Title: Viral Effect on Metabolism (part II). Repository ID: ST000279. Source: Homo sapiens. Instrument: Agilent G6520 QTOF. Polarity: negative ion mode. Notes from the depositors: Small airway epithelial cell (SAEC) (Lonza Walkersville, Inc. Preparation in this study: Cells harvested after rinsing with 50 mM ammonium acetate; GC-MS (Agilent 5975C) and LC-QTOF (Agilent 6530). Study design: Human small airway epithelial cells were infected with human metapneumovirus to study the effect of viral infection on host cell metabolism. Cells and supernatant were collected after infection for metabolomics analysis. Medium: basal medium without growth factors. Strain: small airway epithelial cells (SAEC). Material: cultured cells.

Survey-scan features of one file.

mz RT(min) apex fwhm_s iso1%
780.027 21.28 1.2e3 421 -
227.202 21.30 1.4e3 236 -
241.217 21.30 1.1e3 44 -
605.996 21.30 1.0e3 62 -
347.210 21.33 1.1e3 27 -
358.882 21.35 1.1e3 15 -
137.937 21.35 1.1e3 68 -
192.070 21.35 1.1e3 39 -
475.300 21.36 1.1e3 133 -
235.181 21.36 1.0e3 61 -
198.957 21.38 1.3e3 18 -
132.997 21.40 1.2e3 81 -
477.322 21.40 9.6e2 13 -
609.351 21.43 1.5e3 136 -
330.995 21.43 1.1e3 47 -
176.980 21.46 1.3e3 58 -
409.280 21.46 1.1e3 6 -
325.021 21.51 1.3e3 62 -
195.033 21.51 9.8e2 13 -
276.220 21.56 1.7e3 8 -
592.330 21.56 1.0e3 169 -
297.203 21.60 1.1e3 35 -
176.980 21.60 1.1e3 35 -
263.038 21.63 1.3e3 38 -
489.270 21.63 1.1e3 14 -
358.879 21.65 1.3e3 67 -
352.856 21.65 1.1e3 51 -
419.276 21.66 1.1e3 12 -
255.022 21.66 9.8e2 9 -
463.295 21.68 1.2e3 8 -
380.902 21.70 1.1e3 27 -
755.457 21.71 1.1e3 217 -
214.912 21.73 1.4e3 7 -
288.911 21.73 1.4e3 80 -
417.268 21.75 1.0e3 22 -
474.837 21.76 1.1e3 33 -
294.891 21.78 1.2e3 60 -
489.284 21.78 9.9e2 8 -
310.901 21.80 2.7e3 96 -
450.314 21.80 1.7e3 63 -
325.025 21.81 1.0e3 5 -
404.232 21.83 1.0e3 40 -
215.035 21.85 1.0e3 56 -
599.378 21.86 1.3e3 58 -
325.020 21.86 1.2e3 16 -
1034.991 21.86 1.1e3 114 -
196.993 21.88 1.3e3 25 -
391.249 21.91 1.1e3 23 -
253.071 21.93 1.7e3 155 -
347.212 21.95 1.0e3 41 -
583.339 21.96 1.1e3 19 -
186.976 21.98 2.1e3 59 -
489.282 21.98 1.3e3 10 -
365.236 22.03 1.0e3 14 -
288.915 22.05 1.3e3 18 -
195.032 22.08 1.1e3 11 -
202.053 22.08 1.0e3 44 -
249.026 22.10 2.2e3 12 -
364.237 22.11 1.4e3 74 -
191.021 22.11 9.9e2 17 -
286.912 22.13 2.8e3 81 -
271.027 22.15 1.6e3 46 -
288.912 22.15 1.5e3 40 -
463.288 22.15 1.2e3 27 -
270.881 22.18 1.5e3 47 -
380.903 22.18 1.0e3 21 -
192.069 22.21 1.3e3 67 -
188.938 22.21 1.0e3 46 -
297.200 22.21 9.7e2 45 -
318.150 22.23 9.8e2 18 -
186.976 22.25 2.3e3 39 -
391.254 22.26 1.1e3 9 -
198.955 22.28 1.6e3 133 -
463.283 22.28 9.9e2 5 -
599.377 22.30 1.1e3 40 -
583.339 22.31 1.0e3 42 -
286.915 22.33 3.0e3 14 -
143.107 22.35 1.1e3 91 -
365.237 22.36 1.0e3 13 -
196.904 22.38 1.2e3 46 -
255.027 22.40 1.1e3 8 -
397.864 22.41 1.3e3 39 -
168.964 22.45 1.1e3 105 -
461.287 22.48 1.4e3 91 -
114.926 22.50 1.4e3 162 -
260.919 22.51 1.1e3 48 -
330.996 22.51 1.1e3 43 -
176.976 22.53 1.1e3 11 -
186.974 22.58 2.6e3 25 -
271.082 22.60 1.0e3 11 -
195.032 22.61 1.0e3 42 -
274.881 22.63 1.6e3 45 -
439.874 22.63 1.1e3 81 -
132.999 22.65 9.7e2 14 -
263.040 22.66 1.4e3 7 -
214.914 22.68 1.8e3 89 -
423.275 22.73 1.4e3 173 -
176.978 22.73 1.3e3 33 -
271.026 22.76 1.7e3 9 -
450.312 22.76 1.2e3 29 -
